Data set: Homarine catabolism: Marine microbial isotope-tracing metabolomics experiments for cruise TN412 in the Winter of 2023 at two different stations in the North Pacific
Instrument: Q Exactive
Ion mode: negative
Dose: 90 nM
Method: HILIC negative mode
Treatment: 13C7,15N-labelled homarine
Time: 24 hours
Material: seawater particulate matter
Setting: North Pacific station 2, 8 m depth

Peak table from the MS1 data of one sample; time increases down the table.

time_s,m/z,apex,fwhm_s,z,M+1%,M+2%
1073,117.020,1.0e5,32,-,-,-
1073,131.043,6.7e4,17,-,-,-
1073,123.030,6.6e4,11,-,-,-
1073,164.057,6.5e4,33,-,-,-
1073,72.992,6.2e4,19,-,-,-
1073,168.041,5.5e4,19,-,-,-
1073,207.088,5.2e4,5,-,-,-
1073,185.046,5.0e4,20,-,-,-
1073,141.030,4.9e4,13,-,-,-
1073,237.089,4.8e4,17,-,-,-
1073,99.055,4.7e4,20,-,-,-
1073,190.062,4.6e4,15,-,-,-
1073,124.014,4.5e4,20,-,-,-
1073,153.066,4.3e4,7,-,-,-
1073,167.057,4.3e4,12,-,-,-
1073,160.070,4.1e4,10,-,-,-
1073,107.037,8.8e4,22,-,-,-
1073,162.030,6.0e4,15,-,-,-
1073,255.100,5.6e4,17,-,-,-
1073,241.923,5.6e4,8,-,-,-
1073,151.070,5.4e4,7,-,-,-
1073,226.925,5.3e4,41,-,-,-
1073,283.637,5.2e4,346,-,-,-
1073,93.019,5.2e4,11,-,-,-
1073,226.073,4.6e4,18,-,-,-
1073,242.105,4.5e4,13,-,-,-
1073,218.068,4.5e4,7,-,-,-
1073,158.054,4.1e4,9,-,-,-
1075,112.936,3.4e5,7,-,-,-
1075,125.071,5.9e4,14,-,-,-
1076,177.041,6.4e4,151,-,-,-
1076,219.088,5.3e4,33,-,-,-
1076,119.048,4.9e4,28,-,-,-
1076,211.912,4.9e4,7,-,-,-
1077,112.998,4.5e4,34,-,-,-
1078,76.990,4.0e5,55,-,-,-
1078,172.051,6.6e4,29,-,-,-
1078,172.070,4.4e4,40,-,-,-
1078,96.019,4.3e4,18,-,-,-
1078,212.132,4.3e4,99,-,-,-
1079,214.081,1.4e5,12,-,-,-
1079,61.004,5.6e4,7,-,-,-
1080,217.073,4.4e4,8,-,-,-
1082,61.115,1.4e5,15,-,-,-
1082,108.032,5.0e4,23,-,-,-
1082,72.992,4.9e4,6,-,-,-
1083,191.975,1.3e5,58,-,-,-
1084,205.159,7.4e4,54,-,-,-
1085,188.954,5.4e4,40,-,-,-
1085,212.017,4.2e4,63,-,-,-
1086,93.019,5.0e4,12,-,-,-
1087,61.017,2.6e5,5,-,-,-
1087,249.970,4.7e4,21,-,-,-
1088,180.957,5.9e4,52,-,-,-
1088,172.051,5.8e4,27,-,-,-
1088,222.929,5.6e4,15,-,-,-
1088,118.004,5.1e4,31,-,-,-
1088,178.073,5.0e4,7,-,-,-
1088,170.046,4.6e4,21,-,-,-
1088,212.235,4.2e4,7,-,-,-
1088,61.017,3.7e5,5,-,-,-
1088,211.912,6.2e4,6,-,-,-
1088,241.084,5.5e4,19,-,-,-
1088,136.939,4.1e4,7,-,-,-
1089,211.073,5.8e4,35,-,-,-
1089,93.028,5.1e4,44,-,-,-
1089,207.953,5.1e4,10,-,-,-
1089,85.003,4.9e4,22,-,-,-
1089,265.910,4.4e4,6,-,-,-
1089,232.084,4.2e4,13,-,-,-
1089,148.112,4.0e4,23,-,-,-
1090,214.081,1.5e5,37,-,-,-
1090,91.021,1.5e5,98,-,-,-
1090,182.056,4.2e4,9,-,-,-
1092,123.038,4.7e4,8,-,-,-
1093,76.987,3.2e5,7,-,-,-
1093,261.913,5.9e4,7,-,-,-
1093,124.014,4.7e4,9,-,-,-
1093,168.077,4.7e4,14,-,-,-
1094,98.966,4.6e4,29,-,-,-
1094,164.057,4.4e4,10,-,-,-
1095,132.039,5.3e4,35,-,-,-
1096,107.037,9.6e4,15,-,-,-
1096,123.030,5.7e4,26,-,-,-
1096,71.013,4.6e4,21,-,-,-
1096,122.054,4.6e4,8,-,-,-
1097,155.045,4.1e4,14,-,-,-
1098,212.235,4.1e4,6,-,-,-
1099,61.017,2.5e5,6,-,-,-
1100,211.912,6.1e4,5,-,-,-
1101,149.962,5.5e4,10,-,-,-
1101,119.048,5.2e4,10,-,-,-
1101,137.071,4.6e4,16,-,-,-
1101,125.071,4.6e4,8,-,-,-
1101,239.105,4.4e4,35,-,-,-
1102,112.998,4.4e4,17,-,-,-
1102,140.965,1.6e5,35,-,-,-
1102,238.949,5.1e4,29,-,-,-
1102,98.966,4.7e4,16,-,-,-
1103,129.045,4.5e4,49,-,-,-
